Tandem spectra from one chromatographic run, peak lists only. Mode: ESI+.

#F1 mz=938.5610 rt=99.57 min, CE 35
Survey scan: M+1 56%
471.4392/3
575.5671/4
721.4220/5
739.4600/13
885.5610/8
902.7863/7
903.4181/100

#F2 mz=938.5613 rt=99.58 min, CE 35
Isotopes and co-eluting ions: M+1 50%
471.4868/4
575.4371/6
721.3965/5
739.3917/14
885.4236/13
903.4561/100
920.5760/4

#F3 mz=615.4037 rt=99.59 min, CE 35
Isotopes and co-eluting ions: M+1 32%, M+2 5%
221.1290/4
247.1503/4
261.3013/9
273.2250/4
285.1571/5
299.3206/7
311.2782/4
323.2028/4
363.3419/5
389.2916/4
429.3475/22
447.3820/6
497.5217/4
521.4848/4
523.3951/6
557.6133/14
596.8105/10
597.5090/100

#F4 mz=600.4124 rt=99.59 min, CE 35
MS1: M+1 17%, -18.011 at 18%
209.1235/13
233.0851/17
311.2361/13
365.3095/16
377.3506/29
378.3019/11
379.4292/9
391.4217/9
413.3201/9
417.4544/14
431.3469/30
499.3861/10
523.4797/11
541.4319/22
542.4310/11
563.3987/24
581.4692/100
582.4736/26

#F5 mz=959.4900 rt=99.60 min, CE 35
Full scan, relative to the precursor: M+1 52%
471.3112/24
527.3768/18
795.4933/100

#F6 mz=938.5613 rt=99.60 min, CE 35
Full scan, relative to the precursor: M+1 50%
471.4595/4
721.6020/4
739.5669/12
885.5294/8
903.3947/100

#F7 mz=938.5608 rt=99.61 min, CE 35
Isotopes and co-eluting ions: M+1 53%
471.4195/5
557.4300/3
575.4662/5
721.3340/6
739.3881/18
885.5153/8
903.4603/100

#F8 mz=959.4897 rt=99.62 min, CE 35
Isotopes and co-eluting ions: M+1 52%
471.3597/19
527.3788/23
795.5052/100

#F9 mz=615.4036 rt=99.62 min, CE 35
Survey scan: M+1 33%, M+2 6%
209.1418/4
221.0585/4
247.2435/4
261.2366/6
275.2643/3
299.2722/4
347.4109/4
363.1400/6
377.3913/5
389.4099/6
429.3162/21
445.3994/4
447.4050/4
497.4654/4
539.3085/4
557.4892/16
579.4576/4
597.4526/100

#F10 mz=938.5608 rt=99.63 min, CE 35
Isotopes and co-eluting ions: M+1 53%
471.4211/3
575.5634/4
721.5731/4
739.4387/13
885.4348/11
903.3924/100

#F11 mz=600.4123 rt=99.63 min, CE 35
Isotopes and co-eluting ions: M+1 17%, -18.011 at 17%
209.1520/12
233.2401/16
261.2147/9
299.2769/9
365.3359/15
377.3915/27
378.3638/9
391.4332/9
413.2783/14
417.2562/20
431.4667/21
459.2463/13
523.4568/12
541.4097/27
557.4973/13
563.4380/19
581.5098/100
582.5168/36

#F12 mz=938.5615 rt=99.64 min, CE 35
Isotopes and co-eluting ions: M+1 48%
471.4139/6
557.6433/3
575.4771/6
721.5272/8
739.4445/15
885.3992/12
902.8591/6
903.5431/100

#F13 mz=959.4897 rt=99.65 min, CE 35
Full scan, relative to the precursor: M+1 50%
471.3552/20
527.3271/22
795.4941/100

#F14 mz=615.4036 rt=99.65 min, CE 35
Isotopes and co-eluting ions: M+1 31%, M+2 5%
221.1862/5
247.2456/5
261.2138/5
275.2309/5
285.2546/4
287.1346/4
299.3021/5
377.4479/4
389.3815/5
429.3545/20
523.4462/5
539.4187/4
557.4625/16
579.4798/4
597.4077/100

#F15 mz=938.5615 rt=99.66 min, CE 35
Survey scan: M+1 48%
471.3685/3
557.4611/3
575.5446/4
721.6235/4
739.4079/13
885.3843/8
903.3714/100

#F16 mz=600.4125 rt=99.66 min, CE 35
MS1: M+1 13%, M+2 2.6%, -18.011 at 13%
208.9914/12
221.0437/10
233.1375/14
299.2437/10
365.3152/14
377.3215/33
391.3162/11
413.3519/9
417.4159/16
431.4832/22
459.4062/14
507.4502/14
523.4722/14
541.3676/33
563.4864/26
564.4454/8
581.4279/100
582.6249/35

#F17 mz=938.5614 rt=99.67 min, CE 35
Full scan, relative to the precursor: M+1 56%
557.4912/6
575.4171/4
721.5558/5
739.4155/13
885.3521/10
903.4704/100

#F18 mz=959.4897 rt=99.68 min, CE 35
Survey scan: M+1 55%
471.2189/13
527.3537/26
795.5077/100
796.1649/3

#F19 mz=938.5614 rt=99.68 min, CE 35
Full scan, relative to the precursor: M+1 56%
471.3673/3
575.5292/3
721.3599/4
739.3974/14
885.4498/9
903.3920/100

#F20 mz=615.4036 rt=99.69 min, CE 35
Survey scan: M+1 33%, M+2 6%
221.1541/4
247.2304/6
261.2768/7
285.2532/5
299.2946/5
311.2312/5
351.3323/5
363.3245/5
375.1776/4
389.4503/8
429.3383/24
445.2450/5
447.4836/5
497.5283/4
509.3125/4
557.4283/18
579.4123/5
597.4356/100

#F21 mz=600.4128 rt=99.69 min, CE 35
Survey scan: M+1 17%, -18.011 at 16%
209.1198/15
233.1497/12
247.1800/10
299.2720/11
365.3121/13
377.3437/24
383.4056/9
413.4696/12
417.3978/20
431.3502/28
459.3875/10
499.4847/10
507.5590/11
541.4868/22
557.5496/10
563.4686/17
581.4503/100
582.5065/32

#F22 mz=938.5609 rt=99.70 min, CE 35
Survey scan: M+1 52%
471.4297/5
557.4863/4
721.5380/5
739.3605/12
885.4811/11
903.4017/100

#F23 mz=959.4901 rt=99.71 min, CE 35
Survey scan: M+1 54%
471.2443/16
527.3212/17
795.4781/100

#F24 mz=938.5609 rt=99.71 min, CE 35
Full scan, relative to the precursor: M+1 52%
471.3712/4
557.4908/4
575.5392/4
721.4810/5
739.4298/14
885.5311/9
902.8724/12
903.5308/100

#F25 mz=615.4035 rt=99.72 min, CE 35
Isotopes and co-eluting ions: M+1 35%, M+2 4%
221.1576/5
247.2476/5
261.2517/5
273.1569/5
285.2560/4
287.1344/4
299.3319/4
311.3123/6
363.2863/5
389.2986/5
429.4514/17
447.4558/5
497.5854/4
523.3719/4
539.5286/5
557.5128/18
579.5327/5
597.4423/100

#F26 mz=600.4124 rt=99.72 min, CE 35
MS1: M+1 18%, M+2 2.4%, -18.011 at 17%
221.2353/14
233.2582/20
247.2249/10
299.0941/18
365.3257/16
377.3130/29
391.2476/10
413.4482/12
417.3212/21
431.3682/39
459.5341/11
507.5670/13
523.4702/11
541.5449/18
557.4331/16
563.4526/14
581.4148/100
582.4698/37

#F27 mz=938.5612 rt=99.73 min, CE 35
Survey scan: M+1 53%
471.4348/8
557.5174/4
575.5259/5
721.4524/7
739.5347/13
885.1060/3
885.7418/6
903.3725/100

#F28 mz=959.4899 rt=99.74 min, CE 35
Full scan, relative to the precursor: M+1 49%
471.3112/22
527.3696/25
795.5646/100

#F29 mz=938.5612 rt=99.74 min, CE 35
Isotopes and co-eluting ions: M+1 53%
471.3260/3
575.5968/3
721.4333/5
739.5374/10
885.4252/10
903.3954/100

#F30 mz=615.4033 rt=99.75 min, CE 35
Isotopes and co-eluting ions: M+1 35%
221.0672/5
223.2043/3
233.1575/3
247.1932/5
261.2188/7
285.2557/4
287.2891/4
351.3419/4
363.2762/5
377.3720/5
389.3287/6
429.3562/21
445.3873/5
447.3370/5
497.4557/5
557.4592/20
579.4792/4
597.4333/100

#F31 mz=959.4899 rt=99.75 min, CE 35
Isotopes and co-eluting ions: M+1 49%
471.2514/20
472.3038/4
527.3556/23
528.3056/7
795.5410/100
796.5416/35

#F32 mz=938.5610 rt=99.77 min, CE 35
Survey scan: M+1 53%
471.3810/6
557.3857/6
575.4210/5
635.2454/3
703.2967/4
721.6058/7
739.5313/16
885.3877/11
902.8858/12
903.5278/100
919.5316/3

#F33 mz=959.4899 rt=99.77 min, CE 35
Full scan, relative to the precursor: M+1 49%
471.3260/14
527.3414/24
795.4865/100
940.5637/3

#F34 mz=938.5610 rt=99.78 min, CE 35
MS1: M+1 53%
471.3973/3
575.5161/3
721.5455/4
739.3986/13
885.5689/9
903.4919/100

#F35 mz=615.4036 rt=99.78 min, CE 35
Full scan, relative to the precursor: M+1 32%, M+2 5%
221.1250/4
247.1465/4
261.3130/7
273.3075/5
285.2572/3
351.2767/4
363.3390/4
377.4601/4
389.3600/5
391.2104/5
429.4014/19
445.5444/4
497.4603/6
523.5066/4
539.3971/4
557.5102/26
579.4766/6
597.4048/100

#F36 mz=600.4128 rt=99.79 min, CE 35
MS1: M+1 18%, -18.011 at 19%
209.2005/19
221.1756/14
223.0260/12
233.0992/16
249.0144/15
299.2596/15
363.2579/13
365.3614/23
377.3403/31
391.4366/13
413.4612/12
417.3936/19
431.4395/26
541.4493/33
557.4167/19
563.5361/23
581.4961/100
582.5615/47

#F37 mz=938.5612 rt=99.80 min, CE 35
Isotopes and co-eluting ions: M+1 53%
471.4213/5
575.6146/6
721.3539/4
739.3508/18
885.4008/10
903.4064/100
919.9495/5

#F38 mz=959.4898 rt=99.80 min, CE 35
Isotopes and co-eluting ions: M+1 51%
471.3031/20
527.3516/20
795.4394/100

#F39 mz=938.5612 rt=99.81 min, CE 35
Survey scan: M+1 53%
471.4018/3
575.5023/4
721.4472/5
739.4855/12
885.4258/10
903.3656/100

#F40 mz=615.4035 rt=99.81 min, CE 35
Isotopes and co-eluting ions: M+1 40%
221.1437/6
247.1760/5
261.1461/9
273.1700/4
285.2483/3
287.3091/3
353.4210/3
363.3156/4
377.4354/5
389.4033/5
429.3799/21
445.3718/4
497.5369/6
509.4940/4
523.4351/5
557.3602/17
579.4911/5
597.4378/100

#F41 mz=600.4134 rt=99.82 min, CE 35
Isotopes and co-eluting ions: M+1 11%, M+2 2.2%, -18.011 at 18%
209.0738/19
223.1685/14
233.2220/22
247.2136/14
263.2968/14
363.4122/17
365.2584/22
377.3417/36
417.3989/18
431.4147/30
459.4270/19
499.4732/14
507.4286/13
541.4434/35
557.4753/23
563.4958/27
581.4765/100
582.5354/52

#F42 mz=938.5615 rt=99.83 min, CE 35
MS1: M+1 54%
557.4796/5
575.3053/5
685.4597/3
721.4822/3
739.4265/14
885.3577/6
903.4185/100
919.5930/8

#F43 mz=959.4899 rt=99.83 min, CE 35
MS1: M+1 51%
471.2664/19
527.3440/20
795.5128/100

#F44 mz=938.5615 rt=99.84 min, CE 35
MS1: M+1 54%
471.4196/4
575.4996/4
721.5506/4
739.5778/12
885.4970/9
903.4108/100

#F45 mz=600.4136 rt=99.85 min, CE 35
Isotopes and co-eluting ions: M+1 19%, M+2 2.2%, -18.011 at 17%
209.1967/20
221.1159/17
233.1656/22
247.2827/14
261.1828/14
365.3653/17
377.3110/31
417.4227/20
431.3168/37
459.2908/15
497.4042/14
507.5809/20
523.3489/14
541.3600/26
557.4832/16
563.4738/20
581.4473/100
582.5502/45

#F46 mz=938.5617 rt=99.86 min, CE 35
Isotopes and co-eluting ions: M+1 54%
575.4635/6
703.3260/3
739.5220/22
867.5490/4
885.4846/6
903.3527/100
919.8212/4

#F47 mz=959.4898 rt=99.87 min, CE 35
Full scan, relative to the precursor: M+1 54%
471.3157/16
527.3332/26
795.4454/100

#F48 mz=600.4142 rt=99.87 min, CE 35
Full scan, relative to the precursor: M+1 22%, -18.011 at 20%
209.2093/16
221.1395/14
233.1246/16
249.2774/12
263.2657/12
299.2609/19
363.3844/20
365.3737/13
377.4355/25
417.3245/14
431.4188/25
459.4442/11
507.4669/15
541.4469/14
557.3763/30
563.5626/18
581.4696/100
582.5523/43

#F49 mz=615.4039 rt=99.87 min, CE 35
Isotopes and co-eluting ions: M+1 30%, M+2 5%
221.2321/4
233.1853/4
247.2815/3
261.2854/5
287.2589/3
299.1762/4
363.3098/3
364.3522/4
377.3719/5
389.2545/4
391.3877/3
429.4016/21
445.4551/4
497.4376/3
523.4180/6
557.5847/13
579.5794/3
597.4029/100

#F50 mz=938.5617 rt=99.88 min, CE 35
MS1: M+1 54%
471.3554/4
557.5280/3
575.5903/4
721.4794/5
739.4670/11
885.3533/11
903.3928/100

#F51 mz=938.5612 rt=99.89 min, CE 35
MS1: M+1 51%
417.2377/5
471.4757/5
557.5865/5
575.5018/5
617.4312/3
721.2165/6
721.8394/4
739.0601/9
739.6909/7
885.5234/11
903.4185/100
920.2891/4

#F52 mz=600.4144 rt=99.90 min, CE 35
194.9855/17
209.1533/20
221.1287/15
223.1466/16
233.1830/18
234.1924/17
311.3279/18
363.2905/21
377.4003/28
378.3990/16
431.2688/24
459.4603/17
507.5237/18
541.4956/28
557.3569/45
563.5452/21
581.4846/100
582.5505/56

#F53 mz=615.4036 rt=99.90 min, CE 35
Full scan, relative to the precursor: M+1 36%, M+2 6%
221.1300/5
247.2845/5
261.2247/7
287.3118/4
299.3597/4
351.3047/5
363.2764/4
377.4119/5
389.2971/5
429.4210/18
447.4161/4
513.4022/4
539.3823/5
555.3350/4
557.5286/15
579.4987/4
596.8599/10
597.4948/100

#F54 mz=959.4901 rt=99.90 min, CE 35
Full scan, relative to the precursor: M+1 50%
471.3269/13
527.2408/13
795.0254/13
795.6285/100

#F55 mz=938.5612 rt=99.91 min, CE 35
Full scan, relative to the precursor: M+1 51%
471.3810/4
575.5265/3
721.5365/5
738.8651/3
739.5385/12
885.4966/10
903.4608/100

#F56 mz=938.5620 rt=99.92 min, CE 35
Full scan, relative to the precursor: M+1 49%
471.2247/5
575.4306/6
721.6525/5
738.7388/3
739.4741/20
867.7370/4
885.5714/12
902.8610/13
903.5688/100
919.8239/4
920.5300/3

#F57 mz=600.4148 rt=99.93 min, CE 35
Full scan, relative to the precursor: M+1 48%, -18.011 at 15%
209.1284/29
219.1706/18
221.0840/19
233.0554/19
234.2285/21
299.2787/17
363.3449/31
365.3098/24
377.3134/42
417.4199/20
431.4448/29
465.2965/15
541.3434/25
557.4992/29
563.3991/19
581.5187/100
582.5295/58
585.5315/17

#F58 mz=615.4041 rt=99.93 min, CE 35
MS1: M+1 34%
221.0343/4
247.1440/6
261.2342/7
287.1311/5
299.3080/4
311.3064/4
351.3254/3
363.2941/4
377.2770/4
389.3171/5
429.4205/20
447.3477/4
509.3287/4
523.0930/4
539.4915/4
557.4296/16
579.5701/4
597.4267/100

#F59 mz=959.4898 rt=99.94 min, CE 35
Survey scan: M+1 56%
471.3094/7
527.3101/12
794.9684/13
795.5851/100

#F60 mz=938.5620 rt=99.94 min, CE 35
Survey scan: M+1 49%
471.2587/4
575.5475/4
721.4604/6
739.4756/15
885.5853/11
903.4275/100

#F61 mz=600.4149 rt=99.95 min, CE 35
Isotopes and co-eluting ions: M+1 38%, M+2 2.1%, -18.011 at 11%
209.2099/22
221.0687/18
223.2217/19
233.0351/15
234.1263/16
263.3087/14
273.2759/15
299.3372/17
363.3996/35
377.4244/31
417.3847/18
431.4712/23
541.4743/26
557.3289/36
563.4490/15
567.4069/14
581.4579/100
582.6064/62

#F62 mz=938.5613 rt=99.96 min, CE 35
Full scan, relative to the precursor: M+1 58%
471.3124/6
557.4186/6
575.5229/4
613.5657/4
721.5030/5
739.4207/25
877.6230/3
885.4167/17
903.3904/100
919.7591/6
920.7471/7

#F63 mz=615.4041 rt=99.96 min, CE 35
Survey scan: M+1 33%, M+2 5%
221.1433/5
261.2487/6
285.2766/3
287.2546/3
299.3238/5
311.1993/4
363.3347/3
377.3900/3
389.3607/5
429.4625/19
539.3996/3
557.4156/20
597.4142/100

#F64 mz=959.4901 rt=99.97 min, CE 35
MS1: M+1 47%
471.2989/7
527.3793/8
795.4733/100

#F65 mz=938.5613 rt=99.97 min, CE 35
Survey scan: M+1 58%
471.4471/4
557.4795/4
575.5043/3
721.6211/4
739.5167/17
885.3924/9
903.4426/100

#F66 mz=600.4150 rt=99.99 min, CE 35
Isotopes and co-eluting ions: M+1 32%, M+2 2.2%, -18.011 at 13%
209.1440/46
221.2528/20
223.1619/27
233.1331/20
234.1163/26
299.2743/21
301.1989/20
363.3593/53
365.3247/25
377.2310/31
379.3223/23
391.4202/23
417.4663/22
431.2696/26
541.4741/22
557.4411/60
581.4789/100
582.4921/65

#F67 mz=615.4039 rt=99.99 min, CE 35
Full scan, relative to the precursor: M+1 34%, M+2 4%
221.2062/4
247.2583/5
261.2260/9
285.3163/4
299.2754/6
311.3018/4
349.3112/4
389.4366/6
429.3946/27
447.2714/4
497.4478/4
513.4161/4
523.2819/5
539.3970/4
557.4784/16
579.4630/4
596.8496/9
597.4966/100

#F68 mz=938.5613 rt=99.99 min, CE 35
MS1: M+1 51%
453.4064/7
471.4758/11
557.5514/5
575.4924/14
611.5296/3
703.4229/5
721.4062/11
739.5083/16
775.4024/3
885.5495/10
903.4545/100
919.6258/7
920.6840/4

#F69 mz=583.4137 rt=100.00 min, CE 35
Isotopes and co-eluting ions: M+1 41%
167.1297/16
219.1760/11
221.1891/14
233.1836/20
259.2359/16
311.1852/18
345.1940/16
349.1589/12
351.3320/28
363.1605/29
376.7104/14
377.3381/64
429.4119/14
490.4006/53
491.5040/77
547.5475/12
564.7527/46
565.4991/100

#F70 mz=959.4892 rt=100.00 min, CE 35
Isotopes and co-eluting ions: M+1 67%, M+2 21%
471.3223/6
527.3455/13
795.5612/100
914.2753/5

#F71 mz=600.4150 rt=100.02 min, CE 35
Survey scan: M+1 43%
209.1623/38
219.1325/23
221.1906/23
223.1490/38
234.1689/38
299.2138/23
363.2404/36
377.2376/46
417.3632/23
431.3417/40
507.3239/21
539.5963/20
541.4531/24
557.4464/58
567.4962/28
581.5102/100
582.5635/92
585.4457/26

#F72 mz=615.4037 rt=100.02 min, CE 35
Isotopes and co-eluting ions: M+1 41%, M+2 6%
221.2694/4
247.2604/4
261.2191/5
275.0699/3
285.3419/3
287.1765/3
311.1895/4
363.2959/4
377.3661/5
389.3015/5
429.3372/20
447.3400/5
509.5293/4
557.5384/16
597.4424/100

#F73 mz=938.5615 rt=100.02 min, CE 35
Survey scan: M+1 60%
453.4493/5
471.4304/12
557.4309/5
575.6003/11
651.2219/3
721.5694/9
739.2941/23
885.1021/7
885.7231/5
902.7713/11
903.5537/100
919.7898/6
920.5909/4

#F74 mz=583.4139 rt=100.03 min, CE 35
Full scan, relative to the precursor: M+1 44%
167.0742/15
209.0620/15
233.1991/18
259.2537/11
287.3593/11
311.2036/12
317.2980/12
345.3590/13
351.2959/29
363.1971/30
375.2357/21
377.2466/58
429.3812/12
490.3521/45
491.4344/55
547.5452/14
564.7021/35
565.4800/100

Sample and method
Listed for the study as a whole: Petroselinum crispum, blank sample
Instrument: LTQ-FT (Thermo Fisher Scientific)
This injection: cultivar: Paramount; tissue: shoot; organism: Petroselinum crispum
Title: LC-MS analysis of parsley
